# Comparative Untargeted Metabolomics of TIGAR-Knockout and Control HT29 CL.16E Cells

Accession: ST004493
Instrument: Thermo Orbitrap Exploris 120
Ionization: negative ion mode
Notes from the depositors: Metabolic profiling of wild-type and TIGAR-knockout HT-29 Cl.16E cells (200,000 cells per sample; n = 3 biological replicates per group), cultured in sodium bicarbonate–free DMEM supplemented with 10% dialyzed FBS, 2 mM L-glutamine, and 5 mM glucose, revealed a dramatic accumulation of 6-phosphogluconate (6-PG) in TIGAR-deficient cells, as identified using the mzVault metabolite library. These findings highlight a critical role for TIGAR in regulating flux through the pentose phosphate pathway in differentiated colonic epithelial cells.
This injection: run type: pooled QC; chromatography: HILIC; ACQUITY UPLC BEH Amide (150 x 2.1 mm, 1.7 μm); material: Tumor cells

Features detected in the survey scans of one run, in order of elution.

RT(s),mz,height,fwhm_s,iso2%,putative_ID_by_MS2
309,684.0508,1.1e7,3,10,
309,494.0467,5.6e6,3,-,
310,762.0271,8.6e5,5,-,
311,650.0366,9.4e5,4,-,
311,496.0727,7.5e5,2,-,
312,561.1079,1.6e6,2,-,
312,564.1073,4.6e6,4,-,
312,552.1073,2.0e6,4,10,
312,508.1177,1.1e6,4,-,
313,563.1235,1.7e7,4,9,
313,585.1054,1.1e6,3,11,
314,535.0370,2.4e6,2,4,C14H21N2O16P2-
314,586.0596,1.3e6,4,4,
315,474.0585,5.2e6,2,4,
315,588.1052,1.1e6,3,9,
316,566.1230,2.2e7,5,10,
316,603.0745,1.3e6,7,9,
316,402.0277,4.8e6,3,8,
316,661.0908,8.5e5,5,-,
317,419.0542,3.0e6,3,9,
317,613.1397,2.9e7,2,6,
317,711.1070,3.7e6,2,10,
317,621.0847,2.3e6,4,5,
317,733.0887,7.7e5,3,11,
318,664.0903,5.7e6,4,16,
319,451.0441,2.0e6,2,-,
320,475.0806,3.1e6,2,8,
320,411.0111,2.7e7,2,4,
320,470.9779,2.6e6,1,-,
320,420.9955,1.1e6,2,-,
320,684.9975,7.9e5,2,-,
320,522.0417,2.4e6,2,-,
320,667.1285,1.1e6,2,-,
320,453.0187,1.1e6,2,-,
321,565.0476,1.5e8,3,5,
321,587.0295,7.8e6,2,5,C15H22N2NaO17P2-
321,879.0984,5.9e6,2,9,
321,606.0741,5.2e6,2,-,
321,691.1647,2.2e6,2,10,
321,901.0801,1.6e6,2,13,
321,603.0033,9.9e5,3,9,
321,627.0954,2.8e7,2,6,C16H29N4O18P2-
321,687.0621,3.4e6,2,9,
321,412.9689,3.0e6,3,4,
321,649.0773,1.4e6,2,-,C16H28N4NaO18P2-
321,512.9985,9.6e5,3,-,
321,637.0799,7.5e5,3,-,
321,609.0809,6.9e6,4,12,
321,483.0416,3.5e6,2,-,
321,880.1739,1.6e6,3,17,
321,543.0632,1.3e6,3,-,
321,543.0089,7.6e5,2,-,
322,391.0209,5.2e6,3,3,
322,468.9984,1.1e6,3,-,
322,608.0989,8.4e5,3,-,
322,798.0651,1.0e6,2,-,
323,755.0740,3.3e6,2,-,
323,524.0798,1.1e6,2,-,
323,777.1586,1.0e6,5,13,
324,814.2722,2.8e6,2,6,
324,472.1670,2.2e6,2,3,
324,945.3412,2.1e6,2,7,
324,603.2369,1.8e6,2,5,
324,734.3059,1.3e6,2,-,
324,865.3750,8.6e5,2,8,
325,552.1335,5.5e6,2,3,
325,683.2028,4.3e6,2,5,
325,1025.3076,3.0e6,2,10,
325,574.1159,1.0e6,3,-,
325,632.2039,4.7e6,3,7,
325,894.2383,4.3e6,2,8,
325,916.2200,7.8e5,3,9,
325,763.1690,9.6e6,3,5,
325,785.1513,1.1e6,3,6,
326,421.0637,2.4e7,3,2,
326,581.0863,8.3e6,5,9,
326,974.2045,6.0e6,2,6,
326,443.0460,1.4e6,5,4,
326,996.1862,8.9e5,2,9,
326,632.0998,2.8e7,3,4,
326,843.1351,1.5e7,2,6,
326,501.0303,5.1e6,3,4,
326,654.0819,2.2e6,3,5,
326,865.1168,2.0e6,2,6,
326,614.0893,1.3e6,3,4,
327,776.1324,1.5e6,1,-,
327,565.0946,1.1e6,2,4,
328,608.0976,1.7e6,5,-,
328,636.1199,1.2e6,1,-,
328,847.1553,1.0e6,1,-,
328,425.0839,1.2e6,2,3,
328,640.1401,8.8e5,2,-,
329,451.0861,2.7e6,2,3,
329,429.1041,1.5e6,2,-,
329,859.2155,1.3e6,1,8,
331,609.0814,7.4e6,3,-,
331,577.0113,2.5e6,2,4,C15H19N2O18P2-
331,611.0823,7.8e5,3,-,
331,610.1128,5.5e7,4,12,
331,632.0947,7.9e5,3,68,
